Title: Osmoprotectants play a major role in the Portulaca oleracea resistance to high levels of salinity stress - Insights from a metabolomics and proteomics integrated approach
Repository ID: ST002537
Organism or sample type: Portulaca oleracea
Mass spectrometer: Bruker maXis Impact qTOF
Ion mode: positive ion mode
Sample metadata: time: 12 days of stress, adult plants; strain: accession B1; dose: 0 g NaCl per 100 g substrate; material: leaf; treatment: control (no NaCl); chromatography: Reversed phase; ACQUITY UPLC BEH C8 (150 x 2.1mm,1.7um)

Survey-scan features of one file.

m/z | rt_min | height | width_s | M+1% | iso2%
372.331 | 0.08 | 2.0e3 | 3 | - | -
473.434 | 0.08 | 2.0e3 | 3 | - | -
339.326 | 0.08 | 1.9e3 | 3 | - | -
543.514 | 0.08 | 1.9e3 | 3 | - | -
445.439 | 0.08 | 1.8e3 | 3 | - | -
967.064 | 0.08 | 1.6e3 | 4 | - | -
948.022 | 0.08 | 1.5e3 | 3 | - | -
431.423 | 0.08 | 1.3e3 | 3 | - | -
308.032 | 0.09 | 2.0e3 | 2 | - | -
354.336 | 0.09 | 1.9e3 | 2 | - | -
916.743 | 0.09 | 1.9e3 | 2 | - | -
508.581 | 0.09 | 1.8e3 | 2 | - | -
325.251 | 0.09 | 1.8e3 | 2 | - | -
371.226 | 0.09 | 1.8e3 | 3 | - | -
326.305 | 0.09 | 1.7e3 | 2 | - | -
586.379 | 0.09 | 1.7e3 | 2 | - | -
296.261 | 0.09 | 1.6e3 | 2 | - | -
1057.981 | 0.09 | 1.6e3 | 3 | - | -
413.373 | 0.09 | 1.4e3 | 3 | - | -
466.535 | 0.09 | 1.4e3 | 2 | - | -
309.223 | 0.09 | 1.3e3 | 2 | - | -
512.414 | 0.09 | 1.2e3 | 4 | - | -
442.331 | 0.09 | 1.2e3 | 2 | - | -
328.208 | 0.09 | 1.1e3 | 2 | - | -
438.380 | 0.09 | 1.0e3 | 3 | - | -
1574.979 | 0.09 | 9.2e2 | 3 | - | -
353.273 | 0.09 | 8.3e2 | 3 | - | -
300.289 | 0.09 | 2.0e3 | 2 | - | -
536.612 | 0.09 | 2.0e3 | 2 | - | -
297.110 | 0.09 | 1.9e3 | 2 | - | -
398.303 | 0.09 | 1.8e3 | 2 | - | -
521.424 | 0.09 | 1.7e3 | 2 | - | -
377.331 | 0.09 | 1.6e3 | 3 | - | -
352.211 | 0.09 | 1.5e3 | 3 | - | -
365.136 | 0.09 | 1.5e3 | 2 | - | -
468.390 | 0.09 | 1.5e3 | 5 | - | -
570.458 | 0.09 | 1.3e3 | 2 | - | -
424.365 | 0.09 | 1.3e3 | 3 | - | -
343.263 | 0.09 | 1.2e3 | 2 | - | -
380.337 | 0.09 | 1.0e3 | 3 | - | -
387.323 | 0.09 | 9.5e2 | 3 | - | -
1518.711 | 0.10 | 2.1e3 | 2 | - | -
1310.981 | 0.10 | 1.9e3 | 3 | - | -
748.037 | 0.10 | 1.0e3 | 3 | - | -
628.375 | 0.11 | 1.8e3 | 4 | - | -
386.348 | 0.11 | 1.3e3 | 3 | - | -
381.336 | 0.11 | 1.1e3 | 2 | - | -
935.646 | 0.11 | 1.0e3 | 3 | - | -
810.752 | 0.12 | 1.9e3 | 4 | - | -
824.769 | 0.12 | 1.9e3 | 4 | - | -
311.330 | 0.12 | 1.8e3 | 4 | - | -
560.869 | 0.13 | 1.7e3 | 2 | - | -
852.798 | 0.14 | 1.2e3 | 2 | - | -
300.896 | 0.14 | 9.7e2 | 7 | - | -
345.141 | 0.17 | 9.0e2 | 3 | - | -
809.578 | 0.17 | 8.8e2 | 6 | - | -
438.378 | 0.18 | 8.7e2 | 8 | - | -
489.805 | 0.19 | 1.4e3 | 6 | - | -
315.159 | 0.19 | 9.2e2 | 3 | - | -
359.317 | 0.20 | 8.8e2 | 2 | - | -
354.283 | 0.21 | 8.5e2 | 6 | - | -
372.320 | 0.22 | 1.0e3 | 49 | - | -
330.174 | 0.24 | 9.6e2 | 7 | - | -
751.535 | 0.25 | 8.2e2 | 8 | - | -
371.228 | 0.26 | 1.1e3 | 2 | - | -
896.640 | 0.26 | 8.2e2 | 7 | - | -
344.228 | 0.28 | 9.9e2 | 19 | - | -
297.877 | 0.28 | 9.2e2 | 7 | - | -
322.914 | 0.28 | 8.1e2 | 15 | - | -
306.892 | 0.30 | 9.3e2 | 7 | - | -
925.658 | 0.31 | 9.6e2 | 7 | - | -
780.554 | 0.33 | 8.0e2 | 4 | - | -
409.380 | 0.34 | 1.1e3 | 6 | - | -
359.315 | 0.34 | 1.0e3 | 4 | - | -
377.327 | 0.34 | 9.1e2 | 4 | - | -
353.266 | 0.35 | 1.0e3 | 19 | - | -
604.835 | 0.35 | 9.1e2 | 26 | - | -
492.883 | 0.36 | 8.1e2 | 5 | - | -
356.909 | 0.37 | 1.7e3 | 44 | - | -
315.256 | 0.37 | 8.8e2 | 9 | - | -
345.136 | 0.38 | 1.1e3 | 14 | - | -
431.242 | 0.39 | 8.8e2 | 7 | - | -
700.841 | 0.39 | 9.2e2 | 14 | - | -
306.142 | 0.41 | 9.3e2 | 17 | - | -
371.229 | 0.45 | 8.2e2 | 8 | - | -
397.271 | 0.45 | 8.1e2 | 28 | - | -
726.566 | 0.46 | 9.1e2 | 5 | - | -
360.323 | 0.46 | 8.7e2 | 17 | - | -
489.806 | 0.48 | 2.0e3 | 3 | - | -
297.878 | 0.48 | 1.5e3 | 5 | - | -
331.923 | 0.50 | 9.7e2 | 13 | - | -
424.896 | 0.51 | 1.3e3 | 15 | - | -
339.345 | 0.52 | 1.3e3 | 48 | - | -
300.896 | 0.52 | 1.0e3 | 23 | - | -
809.577 | 0.54 | 8.4e2 | 2 | - | -
315.155 | 0.54 | 1.1e3 | 11 | - | -
468.389 | 0.55 | 1.3e3 | 5 | - | -
661.813 | 0.55 | 9.0e2 | 7 | - | -
284.957 | 0.56 | 2.0e3 | 44 | - | -
424.361 | 0.57 | 8.0e2 | 3 | - | -
954.683 | 0.58 | 9.0e2 | 5 | - | -
461.363 | 0.58 | 8.7e2 | 7 | - | -
293.284 | 0.58 | 1.1e3 | 5 | - | -
406.330 | 0.58 | 9.5e2 | 13 | - | -
925.663 | 0.61 | 8.2e2 | 4 | - | -
725.563 | 0.62 | 1.6e3 | 42 | 64 | -
955.184 | 0.63 | 8.6e2 | 13 | - | -
306.894 | 0.64 | 8.9e2 | 17 | - | -
681.495 | 0.65 | 9.3e2 | 13 | - | -
492.881 | 0.66 | 8.5e2 | 5 | - | -
372.884 | 0.66 | 8.2e2 | 4 | - | -
926.161 | 0.67 | 9.9e2 | 8 | - | -
344.227 | 0.68 | 1.5e3 | 7 | - | -
307.299 | 0.68 | 1.1e3 | 20 | - | -
308.194 | 0.70 | 8.3e2 | 13 | - | -
523.864 | 0.71 | 1.7e3 | 15 | - | -
345.137 | 0.72 | 1.1e3 | 8 | - | -
642.803 | 0.72 | 8.7e2 | 3 | - | -
758.886 | 0.72 | 8.0e2 | 7 | - | -
371.101 | 0.72 | 8.0e2 | 5 | - | -
681.830 | 0.73 | 1.1e3 | 6 | - | -
367.112 | 0.73 | 9.3e2 | 8 | - | -
296.302 | 0.74 | 1.1e3 | 10 | - | -
720.189 | 0.74 | 1.0e3 | 6 | - | -
457.261 | 0.75 | 1.8e3 | 25 | - | -
700.842 | 0.76 | 9.3e2 | 12 | - | -
378.900 | 0.77 | 9.4e2 | 8 | - | -
362.866 | 0.77 | 8.3e2 | 2 | - | -
430.913 | 0.78 | 1.1e3 | 10 | - | -
490.860 | 0.78 | 9.5e2 | 22 | - | -
780.556 | 0.78 | 8.8e2 | 30 | - | -
330.176 | 0.78 | 8.2e2 | 8 | - | -
431.241 | 0.80 | 1.2e3 | 48 | - | -
304.895 | 0.82 | 1.8e3 | 37 | - | -
331.923 | 0.82 | 8.6e2 | 13 | - | -
438.379 | 0.82 | 8.2e2 | 34 | - | -
468.388 | 0.83 | 9.7e2 | 6 | - | -
471.795 | 0.83 | 9.4e2 | 11 | - | -
315.156 | 0.83 | 1.3e3 | 12 | - | -
362.865 | 0.83 | 8.2e2 | 3 | - | -
293.283 | 0.84 | 9.1e2 | 14 | - | -
363.311 | 0.84 | 8.8e2 | 5 | - | -
723.018 | 0.84 | 8.2e2 | 4 | - | -
300.896 | 0.85 | 9.2e2 | 10 | - | -
868.121 | 0.85 | 8.9e2 | 9 | - | -
759.221 | 0.85 | 8.4e2 | 5 | - | -
700.843 | 0.85 | 8.2e2 | 5 | - | -
297.242 | 0.87 | 1.0e3 | 33 | - | -
324.153 | 0.87 | 8.6e2 | 2 | - | -
433.331 | 0.89 | 1.0e3 | 4 | - | -
430.890 | 0.90 | 8.4e2 | 2 | - | -
495.832 | 0.91 | 1.9e3 | 7 | - | -
851.308 | 0.91 | 9.4e2 | 2 | - | -
501.138 | 0.92 | 2.0e3 | 3 | - | -
641.218 | 0.92 | 1.9e3 | 3 | - | -
477.822 | 0.92 | 1.7e3 | 5 | - | -
478.824 | 0.92 | 1.4e3 | 4 | - | -
548.186 | 0.92 | 1.2e3 | 2 | - | -
1006.819 | 0.92 | 1.2e3 | 3 | - | -
769.268 | 0.92 | 1.2e3 | 3 | - | -
659.230 | 0.92 | 1.1e3 | 2 | - | -
481.854 | 0.92 | 1.1e3 | 3 | - | -
758.278 | 0.92 | 1.1e3 | 3 | - | -
467.874 | 0.92 | 9.8e2 | 6 | - | -
1007.069 | 0.92 | 8.9e2 | 7 | - | -
369.118 | 0.93 | 1.7e3 | 4 | - | -
643.234 | 0.93 | 1.7e3 | 3 | 46 | -
509.849 | 0.93 | 1.7e3 | 9 | - | -
589.189 | 0.93 | 1.3e3 | 2 | - | -
1003.068 | 0.93 | 1.2e3 | 7 | 82 | -
410.253 | 0.93 | 1.2e3 | 3 | - | -
435.159 | 0.93 | 1.0e3 | 3 | - | -
510.850 | 0.93 | 9.4e2 | 8 | - | -
465.097 | 0.93 | 8.6e2 | 2 | - | -
388.257 | 0.93 | 8.2e2 | 3 | - | -
607.216 | 0.93 | 8.0e2 | 3 | - | -
453.137 | 0.93 | 8.0e2 | 2 | - | -
625.225 | 0.93 | 2.1e3 | 3 | - | -
697.338 | 0.93 | 1.8e3 | 4 | - | -
647.230 | 0.93 | 1.7e3 | 3 | - | -
515.152 | 0.93 | 1.6e3 | 4 | - | -
561.172 | 0.93 | 1.5e3 | 3 | - | -
713.328 | 0.93 | 1.5e3 | 2 | - | -
343.103 | 0.93 | 1.5e3 | 3 | - | -
307.099 | 0.93 | 1.4e3 | 3 | - | -
445.146 | 0.93 | 1.4e3 | 4 | - | -
417.151 | 0.93 | 1.4e3 | 3 | - | -
315.156 | 0.93 | 1.4e3 | 4 | - | -
483.148 | 0.93 | 1.3e3 | 3 | - | -
409.110 | 0.93 | 1.3e3 | 2 | - | -
605.217 | 0.93 | 1.2e3 | 3 | - | -
578.199 | 0.93 | 1.1e3 | 2 | - | -
493.169 | 0.93 | 1.1e3 | 2 | - | -
560.155 | 0.93 | 9.1e2 | 2 | - | -
377.063 | 0.93 | 9.1e2 | 4 | - | -
839.100 | 0.93 | 8.5e2 | 9 | - | -
291.105 | 0.94 | 1.8e3 | 4 | - | -
693.275 | 0.94 | 1.7e3 | 3 | 58 | -
442.127 | 0.94 | 1.6e3 | 3 | - | -
447.163 | 0.94 | 1.5e3 | 3 | - | -
